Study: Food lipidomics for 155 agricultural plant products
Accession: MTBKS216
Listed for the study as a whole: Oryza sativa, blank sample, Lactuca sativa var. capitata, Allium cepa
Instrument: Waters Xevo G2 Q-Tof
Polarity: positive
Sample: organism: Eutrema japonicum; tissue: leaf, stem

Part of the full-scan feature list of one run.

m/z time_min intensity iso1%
884.742 6.71 3.3e2 -
784.604 6.71 3.3e2 -
1443.929 6.71 3.2e2 74
717.516 6.71 2.8e2 -
697.480 6.72 6.4e2 -
929.615 6.72 5.2e2 -
301.214 6.72 4.3e2 -
694.451 6.72 4.2e2 -
894.546 6.72 3.6e2 -
170.131 6.72 8.5e2 -
1439.991 6.72 7.2e2 -
783.569 6.72 6.4e2 -
1438.966 6.72 6.4e2 -
929.597 6.72 4.9e2 -
338.339 6.72 4.6e2 -
924.715 6.72 3.9e2 -
199.172 6.73 3.8e2 -
1466.962 6.73 3.6e2 -
873.604 6.73 3.6e2 -
1059.813 6.73 3.5e2 -
573.500 6.73 3.2e2 -
836.681 6.73 2.8e2 80
925.715 6.74 3.8e2 -
873.576 6.74 6.5e2 -
711.466 6.74 6.1e2 -
575.493 6.74 5.1e2 -
1463.951 6.74 4.1e2 -
129.103 6.74 3.6e2 -
711.649 6.74 3.6e2 -
1469.940 6.74 3.3e2 -
720.651 6.74 8.2e2 -
149.022 6.74 6.6e2 -
391.295 6.74 4.7e2 -
1448.940 6.74 3.3e2 -
167.035 6.74 3.0e2 -
1447.961 6.75 4.3e2 -
695.468 6.75 4.0e2 -
597.481 6.75 3.2e2 -
785.588 6.75 3.0e2 -
711.631 6.75 5.2e2 -
